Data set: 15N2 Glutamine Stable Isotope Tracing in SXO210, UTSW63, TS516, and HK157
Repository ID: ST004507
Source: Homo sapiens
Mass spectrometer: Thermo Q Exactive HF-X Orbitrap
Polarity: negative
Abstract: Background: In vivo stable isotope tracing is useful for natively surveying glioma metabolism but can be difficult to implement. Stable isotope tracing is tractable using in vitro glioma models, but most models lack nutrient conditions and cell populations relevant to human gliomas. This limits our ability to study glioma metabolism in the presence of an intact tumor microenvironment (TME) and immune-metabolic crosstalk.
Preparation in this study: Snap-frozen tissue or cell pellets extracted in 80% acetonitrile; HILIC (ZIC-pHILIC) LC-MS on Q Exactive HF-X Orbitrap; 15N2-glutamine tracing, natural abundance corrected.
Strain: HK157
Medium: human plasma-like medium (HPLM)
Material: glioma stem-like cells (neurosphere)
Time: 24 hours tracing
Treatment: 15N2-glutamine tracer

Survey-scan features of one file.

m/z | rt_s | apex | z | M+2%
131.035 | 468 | 9.3e4 | - | -
142.051 | 468 | 9.2e4 | - | -
387.789 | 468 | 9.2e4 | - | -
362.895 | 468 | 9.1e4 | - | -
309.170 | 468 | 8.6e4 | - | -
242.985 | 468 | 8.4e4 | - | -
331.828 | 468 | 7.8e4 | - | -
81.953 | 468 | 7.4e4 | - | -
300.891 | 468 | 6.8e4 | - | -
217.023 | 468 | 6.7e4 | - | -
462.851 | 468 | 6.7e4 | - | -
404.892 | 468 | 6.6e4 | - | -
161.981 | 468 | 6.0e4 | - | -
217.089 | 468 | 5.9e4 | - | -
120.035 | 468 | 5.7e4 | - | -
236.105 | 468 | 4.7e4 | - | -
129.031 | 468 | 4.3e4 | - | -
174.008 | 468 | 4.1e4 | - | -
185.082 | 468 | 3.7e4 | - | -
132.954 | 469 | 5.8e5 | - | -
323.037 | 469 | 3.7e5 | - | -
173.082 | 469 | 3.5e5 | - | -
318.051 | 469 | 2.8e5 | - | -
219.032 | 469 | 1.5e5 | - | -
224.859 | 469 | 1.4e5 | - | -
373.812 | 469 | 1.4e5 | - | -
293.176 | 469 | 1.4e5 | - | -
367.105 | 469 | 1.3e5 | - | -
371.816 | 469 | 1.2e5 | - | -
389.787 | 469 | 1.1e5 | - | -
150.889 | 469 | 1.0e5 | - | -
297.883 | 469 | 9.5e4 | - | -
327.181 | 469 | 8.6e4 | - | -
357.839 | 469 | 8.6e4 | - | -
355.842 | 469 | 8.4e4 | - | -
375.810 | 469 | 6.9e4 | - | -
317.851 | 469 | 6.7e4 | - | -
149.994 | 469 | 6.5e4 | - | -
141.020 | 469 | 6.0e4 | - | -
384.986 | 469 | 5.6e4 | - | -
138.019 | 469 | 5.5e4 | - | -
195.042 | 470 | 5.3e4 | - | -
543.044 | 470 | 5.2e4 | - | -
129.045 | 471 | 5.2e5 | - | -
128.048 | 471 | 4.3e5 | - | -
127.051 | 471 | 3.7e5 | - | -
129.032 | 471 | 3.3e5 | - | -
195.051 | 471 | 2.9e5 | - | -
147.023 | 471 | 1.9e5 | - | -
156.001 | 471 | 1.9e5 | - | -
156.998 | 471 | 1.1e5 | - | -
201.025 | 471 | 8.9e4 | - | -
284.975 | 471 | 6.3e4 | - | -
168.031 | 471 | 5.4e4 | - | -
103.040 | 471 | 4.7e4 | - | -
89.026 | 471 | 3.7e4 | - | -
185.154 | 471 | 3.4e4 | - | -
252.038 | 472 | 1.6e5 | - | -
341.109 | 472 | 1.4e5 | - | -
136.991 | 472 | 1.0e5 | - | -
254.035 | 472 | 9.6e4 | - | -
121.944 | 472 | 7.2e4 | - | -
230.045 | 472 | 7.0e4 | - | -
262.973 | 472 | 5.6e4 | - | -
103.066 | 472 | 5.6e4 | - | -
264.970 | 472 | 3.7e4 | - | -
203.020 | 474 | 5.3e5 | - | -
207.011 | 474 | 2.5e5 | - | -
119.947 | 474 | 2.1e5 | - | -
205.017 | 474 | 1.4e5 | - | -
220.988 | 474 | 1.2e5 | - | -
314.110 | 474 | 1.2e5 | - | -
219.991 | 474 | 1.1e5 | - | -
218.994 | 474 | 1.0e5 | - | -
662.102 | 474 | 7.1e4 | - | -
327.119 | 474 | 6.6e4 | - | -
116.928 | 474 | 6.1e4 | - | -
261.976 | 474 | 5.9e4 | - | -
221.988 | 474 | 5.5e4 | - | -
226.996 | 474 | 4.8e4 | - | -
315.107 | 475 | 2.8e5 | - | -
316.104 | 475 | 2.2e5 | - | -
169.038 | 475 | 1.8e5 | - | -
168.040 | 475 | 1.5e5 | - | -
317.101 | 475 | 1.3e5 | - | -
167.043 | 475 | 1.3e5 | - | -
232.033 | 475 | 1.2e5 | - | -
229.059 | 475 | 8.8e4 | - | -
384.831 | 475 | 7.8e4 | - | -
231.036 | 475 | 7.5e4 | - | -
230.039 | 475 | 7.3e4 | - | -
228.062 | 475 | 7.0e4 | - | -
74.962 | 475 | 6.8e4 | - | -
227.065 | 475 | 6.5e4 | - | -
141.013 | 475 | 3.7e4 | - | -
129.032 | 476 | 1.6e5 | - | -
146.966 | 476 | 8.3e4 | - | -
158.989 | 476 | 7.4e4 | - | -
154.966 | 476 | 5.3e4 | - | -
101.042 | 476 | 3.6e4 | - | -
